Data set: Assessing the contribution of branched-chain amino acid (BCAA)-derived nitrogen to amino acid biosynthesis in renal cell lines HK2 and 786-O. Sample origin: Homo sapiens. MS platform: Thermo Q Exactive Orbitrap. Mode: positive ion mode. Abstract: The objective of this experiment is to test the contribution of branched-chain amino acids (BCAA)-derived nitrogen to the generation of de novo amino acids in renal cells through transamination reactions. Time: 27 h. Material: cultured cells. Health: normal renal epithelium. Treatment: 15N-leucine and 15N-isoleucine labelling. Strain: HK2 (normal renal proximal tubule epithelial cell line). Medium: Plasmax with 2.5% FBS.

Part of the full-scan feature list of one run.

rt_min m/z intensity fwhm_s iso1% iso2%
9.78 104.070 8.0e6 15 - -
9.80 349.116 1.9e6 52 - -
9.85 178.058 1.9e6 25 10 -
9.95 83.060 1.9e6 23 - -
9.97 101.071 2.1e6 20 7 -
10.04 101.071 2.5e6 5 5 -
10.06 133.060 3.0e6 6 - -
10.06 133.073 2.1e6 16 - -
10.08 147.076 7.6e7 14 0 1
10.08 130.050 5.3e7 14 5 -
10.08 169.058 5.5e6 16 7 4
10.08 90.055 4.2e6 9 - -
10.08 148.079 4.2e6 14 3 -
10.08 171.076 3.6e6 15 10 4
10.08 131.047 3.1e6 15 - -
10.08 84.044 2.4e6 13 5 -
10.08 157.080 2.2e6 10 - -
10.10 148.073 5.9e6 11 6 -
10.14 133.060 3.3e6 10 6 -
10.16 155.042 1.4e6 15 - -
10.18 84.044 1.9e6 15 - -
10.23 90.055 9.1e6 9 - -
10.23 111.066 1.8e6 52 5 -
10.25 104.070 1.4e7 24 - -
10.25 111.116 1.4e6 36 - -
10.31 90.055 1.0e7 10 3 -
10.31 86.060 1.9e6 21 5 -
10.31 101.071 1.8e6 10 - -
10.33 104.070 1.8e7 16 5 -
10.33 146.980 4.6e6 64 - -
10.33 87.044 1.7e6 15 5 -
10.35 100.112 3.1e6 58 - -
10.39 280.091 2.3e6 8 9 -
10.39 445.163 1.7e6 5 14 -
10.39 84.044 1.2e6 5 - -
10.41 234.076 2.1e7 7 6 4
10.41 250.050 2.9e6 7 9 6
10.44 541.159 2.0e6 9 31 12
10.44 315.157 1.5e6 9 14 -
10.46 170.057 4.9e6 41 - -
10.46 110.071 4.1e6 17 - -
10.46 101.071 1.5e6 32 - -
10.46 76.039 1.3e6 7 - -
10.48 330.072 2.2e7 16 - -
10.48 519.177 5.1e6 11 32 12
10.48 106.049 4.3e6 9 5 -
10.48 118.086 2.4e6 10 4 -
10.48 308.104 1.2e6 13 - -
10.50 331.067 4.3e6 16 - -
10.50 179.048 3.7e6 13 7 -
10.52 308.090 3.0e8 14 5 4
10.52 106.049 5.4e6 13 4 -
10.52 150.060 3.1e6 5 - -
10.52 103.052 2.2e6 5 - -
10.52 615.172 1.7e6 10 55 24
10.52 233.058 1.3e6 13 - -
10.52 637.154 1.3e6 11 60 32
10.54 309.087 5.5e7 14 - -
10.54 311.082 2.7e6 11 13 -
10.56 83.060 1.9e6 38 - -
10.56 190.070 1.5e6 13 - -
10.58 148.065 2.5e6 14 - -
10.58 148.053 2.5e6 14 - -
10.58 346.046 2.1e6 18 - -
10.58 331.076 1.5e6 16 - -
10.62 148.060 4.8e8 14 6 1
10.62 130.049 1.2e8 14 6 1
10.62 131.046 2.6e7 14 6 1
10.62 84.044 1.3e7 14 4 -
10.62 171.076 7.9e6 14 8 -
10.62 103.052 4.5e6 11 3 -
10.62 85.041 3.0e6 13 - -
10.64 149.057 1.1e8 15 6 1
10.64 102.055 2.0e7 14 4 1
10.64 172.073 2.0e6 14 - -
10.66 148.041 1.8e6 16 7 -
10.71 664.113 2.8e7 13 31 8
10.71 542.066 1.5e6 13 26 -
10.71 359.147 1.2e6 18 - -
10.73 332.560 1.5e7 14 30 -
10.73 123.055 4.7e6 29 9 -
10.77 212.094 1.2e8 43 8 5
10.77 216.062 2.5e7 11 7 1
10.77 238.044 4.8e6 11 6 -
10.77 427.149 2.5e6 10 15 -
10.77 473.118 1.8e6 10 13 -
10.77 198.052 1.5e6 11 9 -
10.77 333.562 1.2e6 13 - -
10.79 194.084 1.1e7 71 8 -
10.79 227.113 3.4e6 10 12 -
10.79 361.181 3.0e6 11 14 -
10.79 449.131 1.6e6 9 19 -
10.81 104.070 1.2e7 16 - -
10.88 104.070 1.4e7 15 - -
10.88 190.107 4.8e6 88 - -
10.88 114.091 2.0e6 48 - -
10.88 83.060 1.9e6 5 - -
10.92 176.055 6.0e6 13 - -
10.92 100.112 3.1e6 10 - -
10.92 198.037 2.8e6 10 7 -
10.94 134.044 2.3e7 12 5 1
10.94 135.041 5.1e6 8 4 2
10.94 88.039 2.0e6 12 - -
10.96 113.071 2.4e6 10 5 -
10.96 158.044 1.9e6 13 8 -
10.98 176.102 7.2e7 10 7 1
10.98 159.076 4.2e7 10 6 1
10.98 198.084 1.1e7 14 7 -
10.98 214.058 1.5e6 13 7 -
10.98 116.070 1.2e6 17 - -
11.00 245.112 2.3e6 11 10 -
11.00 114.091 2.1e6 9 - -
11.00 83.060 1.7e6 15 - -
11.00 111.116 1.5e6 33 - -
11.00 101.071 1.4e6 11 - -
11.09 84.044 1.4e6 19 - -
11.11 184.062 1.8e6 19 - -
11.15 250.050 3.3e6 36 8 -
11.20 184.064 3.2e6 10 - -
11.20 184.045 1.7e6 9 - -
11.20 156.041 1.2e6 20 - -
11.24 184.073 5.7e8 23 5 1
11.24 445.163 2.7e6 24 - -
11.24 395.160 1.8e6 18 15 -
11.24 146.165 1.8e6 24 - -
11.26 206.054 2.1e7 34 6 1
11.26 417.141 4.6e6 18 14 5
11.26 367.138 2.8e6 14 15 -
11.26 185.070 2.1e6 21 - -
11.26 389.120 1.5e6 13 - -
11.26 124.999 1.4e6 23 - -
11.26 98.984 1.3e6 28 - -
11.28 184.142 1.2e6 10 - -
11.30 83.060 1.8e6 11 - -
11.30 284.031 1.6e6 24 - -
11.34 184.081 3.1e6 16 - -
11.34 184.084 1.3e6 11 - -
11.36 100.112 2.2e7 26 7 -
11.36 184.048 2.2e6 9 - -
11.43 184.099 1.8e6 28 - -
11.47 132.076 9.0e6 5 5 -
11.47 116.070 2.0e6 5 - -
11.47 162.112 1.2e6 9 - -
11.53 489.113 4.0e6 13 18 4
11.55 234.076 3.2e7 55 8 5
11.55 216.066 2.3e6 34 9 -
11.55 183.110 1.6e6 8 11 -
11.55 203.052 1.2e6 10 11 -
11.59 399.143 2.0e7 20 - -
11.59 400.140 3.1e6 19 - -
11.61 161.128 1.7e6 14 8 -
11.65 608.086 4.1e6 11 30 9
11.65 395.160 1.6e6 9 13 -
11.65 204.086 1.6e6 13 11 -
11.68 212.042 9.2e7 10 4 1
11.68 262.050 2.7e7 10 - -
11.68 132.076 1.4e7 10 4 1
11.68 234.024 3.1e6 10 - -
11.68 290.019 1.9e6 10 - -
11.68 423.077 1.7e6 8 11 -
11.68 395.108 1.4e6 8 16 -
11.70 216.014 2.1e6 11 - -
11.74 104.107 7.2e6 5 - -
11.78 124.087 1.3e6 176 - -
11.84 100.112 4.2e6 6 - -
11.84 146.165 2.4e6 20 - -
11.86 105.110 2.8e6 9 2 -
11.91 104.107 5.3e7 15 0 -
11.91 83.060 1.4e6 12 - -
11.93 335.072 2.2e6 11 11 -
11.97 100.112 3.9e6 25 - -
11.97 105.110 2.9e6 16 3 -
12.03 104.070 9.0e6 31 - -
12.03 131.117 3.9e6 6 7 -
12.05 114.091 2.7e6 144 7 -
12.05 263.123 1.9e6 5 - -
12.07 142.026 2.7e6 16 2 -
12.09 308.090 4.0e6 40 7 4
12.13 223.074 2.3e6 14 9 6
12.16 428.035 2.0e6 31 - -
12.30 265.111 1.7e6 30 14 5
12.32 83.060 1.4e6 11 - -
12.34 144.982 2.8e7 39 - -
12.36 146.980 1.3e7 39 - -
12.41 145.985 1.2e6 39 7 46
12.43 104.107 1.5e6 18 - -
12.47 584.086 2.2e6 11 29 7
12.47 422.034 1.3e6 11 - -
12.49 405.008 1.4e6 11 - -
12.51 239.138 3.8e6 399 14 -
12.53 83.060 1.3e6 227 - -
12.74 618.819 2.5e6 29 - -
12.74 618.320 1.8e6 30 - -
12.74 618.071 1.8e6 28 - -
12.76 618.694 2.7e6 33 4 -
12.76 618.944 1.8e6 29 - -
12.76 618.196 1.8e6 29 52 -
12.76 706.935 1.6e6 34 - -
12.78 618.569 2.8e6 28 57 -
12.78 706.650 1.3e6 35 25 -
12.78 707.077 1.3e6 33 - -
12.78 617.820 1.3e6 28 - -
12.82 277.102 2.5e6 10 10 4
12.82 617.946 2.1e6 24 111 -
12.82 706.792 1.6e6 26 - -
12.82 242.641 1.2e6 13 19 -
12.82 707.220 1.1e6 26 - -
12.84 148.060 3.1e6 13 6 -
12.87 305.097 1.1e7 10 8 3
12.87 327.079 2.7e6 10 - -
12.87 306.094 2.5e6 10 12 -
12.99 288.252 1.2e6 111 - -
13.01 100.112 3.3e6 82 - -
13.14 709.931 1.7e6 44 - -
13.22 710.644 1.5e6 37 - -
13.24 710.074 1.7e6 34 - -
13.24 710.502 1.6e6 33 - -
13.26 710.930 1.2e6 47 - -
13.31 508.001 4.1e6 43 26 -
13.31 710.217 1.6e6 33 41 -
13.31 710.787 1.3e6 47 - -
13.33 710.359 1.5e6 41 27 -
13.35 709.788 1.3e6 34 - -
13.39 203.150 2.3e6 15 8 -
13.46 136.061 6.5e6 5 6 -
13.46 137.058 1.4e6 5 - -
13.75 138.068 2.4e6 5 - -
13.77 137.070 5.0e8 5 - -
13.77 100.112 2.7e6 19 - -
13.82 139.017 2.2e6 81 - -
13.84 137.052 1.7e6 13 17 -
13.86 369.248 1.6e6 16 20 -
13.88 104.070 7.9e6 10 - -
13.88 138.068 6.6e6 18 7 -
13.90 137.070 8.9e8 8 7 -
13.92 189.159 2.0e6 14 14 -
13.94 137.065 8.3e6 11 - -
13.94 137.088 3.6e6 6 10 -
13.94 137.055 3.3e6 13 - -
13.94 137.063 2.2e6 14 - -
13.94 137.061 1.7e6 10 - -
13.96 137.114 2.4e6 15 - -
13.96 138.076 1.8e6 11 - -
13.96 261.120 1.3e6 239 17 -
13.98 137.087 4.2e6 9 9 -
13.98 101.071 1.4e6 31 - -
14.07 100.112 2.4e6 13 - -
14.09 139.017 2.2e6 16 - -
14.29 133.097 6.3e6 17 6 -
14.29 116.070 4.3e6 17 6 -
14.29 136.061 3.2e6 5 - -
14.46 161.128 4.5e6 16 7 -
14.48 144.101 1.2e6 17 - -
14.63 157.169 1.2e6 265 - -
14.70 234.076 8.1e6 22 7 4
14.70 322.076 5.1e6 10 8 2
14.80 246.180 7.1e6 14 11 -
14.89 139.017 2.5e6 50 - -
15.11 139.017 2.5e6 17 - -
15.11 114.091 2.0e6 205 - -
15.24 147.112 1.1e7 16 7 -
15.24 130.086 4.9e6 16 7 -
15.31 139.017 2.6e6 12 - -
15.46 139.017 2.5e6 7 - -
15.62 175.118 3.7e6 16 6 -
16.05 331.001 3.6e6 465 - -
16.14 139.017 3.0e6 28 - -
16.14 218.185 2.2e6 48 10 -
16.14 250.999 1.2e6 407 9 -
16.38 139.017 2.9e6 7 - -
16.55 139.017 3.0e6 12 - -
16.55 111.116 2.4e6 349 - -
16.55 97.991 1.4e6 251 - -
16.74 139.017 2.9e6 18 - -
17.05 327.007 1.2e7 464 - -
17.05 139.017 2.9e6 22 - -
17.07 146.165 4.7e6 207 - -
17.13 329.004 1.1e7 464 10 -
17.13 328.010 1.2e6 408 - -
17.17 250.050 1.3e6 164 9 -
17.36 212.032 1.7e6 18 6 5
17.39 309.202 3.7e6 32 - -
17.39 202.921 2.1e6 34 - -
17.43 268.892 1.2e6 31 - -
17.45 128.948 2.9e6 9 - -
17.49 420.865 3.0e6 15 - -
17.49 592.800 2.4e6 14 6 14
17.49 354.894 2.4e6 15 - -
17.51 128.953 4.4e8 22 1 1
17.51 274.909 8.6e7 18 3 2
17.51 168.945 6.7e7 20 1 -
17.51 318.899 3.7e7 18 - -
17.51 340.881 3.6e7 16 - -
17.51 380.873 2.0e7 16 4 3
17.51 252.927 1.3e7 20 - -
17.51 486.863 1.1e7 15 6 4
17.51 464.881 1.1e7 18 - -
17.51 548.863 9.0e6 15 8 4
17.51 486.837 7.4e6 14 6 3
17.51 552.808 6.8e6 15 7 4
17.51 358.891 5.4e6 18 6 -
17.51 212.935 5.3e6 19 2 -
17.51 636.790 3.5e6 14 9 -
17.51 658.772 2.5e6 14 5 -
17.51 442.899 1.8e6 16 - -
17.51 685.827 1.3e6 12 - -
17.51 106.971 1.2e6 22 - -
17.53 234.917 1.2e8 19 3 1
17.53 296.917 2.1e7 19 4 2
17.53 402.881 1.9e7 18 6 3
17.53 446.844 1.3e7 15 6 3
17.53 424.863 1.3e7 15 5 4
17.53 380.899 1.2e7 18 6 3
17.53 208.938 1.1e7 18 1 1
17.53 526.881 1.0e7 18 7 4
17.53 570.845 8.5e6 15 9 5
17.53 632.845 7.4e6 15 12 5
17.53 654.827 6.3e6 14 10 6
17.53 508.845 6.1e6 15 6 -
17.53 716.827 5.7e6 14 10 5
17.53 592.827 4.9e6 14 13 6
17.53 530.827 4.2e6 15 7 -
17.53 676.808 4.2e6 14 - -
17.53 610.863 4.2e6 15 9 -
17.53 694.845 3.7e6 15 10 -
17.53 614.808 3.4e6 14 - -
17.53 738.808 2.6e6 14 13 3
17.53 698.790 2.1e6 15 17 -
17.53 720.772 1.6e6 13 - -
17.53 398.883 1.6e6 15 - -
17.53 169.979 1.4e6 20 - -
17.55 314.901 6.1e6 16 - -
17.55 358.917 3.1e6 18 - -
17.55 128.938 1.8e6 14 - -
17.55 128.967 1.6e6 15 - -
17.57 128.968 2.2e6 19 - -
17.57 128.940 1.3e6 6 - -
17.57 319.902 1.3e6 18 - -
17.57 341.884 1.2e6 18 - -
17.57 128.936 1.2e6 9 - -
17.64 502.811 1.5e6 12 - -
17.64 670.800 1.4e6 12 11 -
17.66 356.854 6.6e6 13 4 -
17.66 396.847 4.9e6 13 4 7
17.66 462.818 2.7e6 12 6 7
17.66 564.837 2.0e6 13 7 12
17.66 586.819 1.6e6 12 - -
17.66 568.782 1.5e6 13 5 12
17.68 290.883 1.6e7 13 2 7
17.68 334.873 7.4e6 14 5 7
17.68 418.855 3.4e6 13 5 7
17.68 78.955 3.2e6 8 - -
17.68 542.855 2.4e6 14 9 10
17.68 480.855 2.3e6 13 - -
17.68 440.837 2.3e6 12 - -
17.68 502.837 2.0e6 13 4 12
17.68 648.819 1.7e6 12 8 11
17.68 524.819 1.2e6 13 - -
17.71 250.891 2.4e7 14 3 7
17.71 312.891 3.9e6 14 5 7
17.71 268.901 3.0e6 16 - -
17.71 396.873 2.8e6 13 6 8
17.71 224.912 2.3e6 14 - -
17.71 228.909 1.6e6 14 - -
17.73 144.927 8.1e7 17 1 7
17.73 184.919 1.4e7 17 1 8
17.73 372.828 2.0e6 12 - -
17.73 412.821 1.4e6 12 - -
17.75 306.857 3.9e6 13 3 14
17.75 350.846 2.1e6 14 - -
17.77 266.864 6.4e6 14 3 15
17.77 78.955 3.7e6 12 - -
17.77 94.929 2.2e6 16 - -
17.79 160.901 1.5e7 14 1 15
17.79 200.893 3.7e6 14 - -
17.79 176.875 1.3e6 14 - -
17.79 282.838 1.2e6 12 - -
17.88 325.176 1.6e6 26 19 8
17.94 250.050 5.1e6 82 - -
18.30 234.917 4.7e6 5 - -
18.30 137.070 4.2e6 5 - -
18.30 274.909 2.4e6 5 - -
18.30 132.076 1.7e6 6 - -
18.30 136.061 1.5e6 5 - -
18.51 104.070 1.9e6 41 - -
18.96 104.070 2.3e6 30 - -
19.38 139.017 3.0e6 96 - -
19.79 146.165 5.5e6 219 - -
19.79 139.017 3.2e6 8 - -
19.79 104.070 2.8e6 47 - -
19.79 97.991 1.5e6 149 - -
19.88 139.017 2.7e6 9 - -
20.53 139.017 2.8e6 35 - -
20.68 139.017 2.6e6 17 - -
20.68 97.991 1.5e6 17 - -
20.79 234.076 6.3e6 110 8 5
20.85 139.017 2.8e6 22 - -
20.88 97.991 1.5e6 41 - -
21.05 212.094 3.3e7 227 7 1
21.07 194.084 6.5e6 205 - -
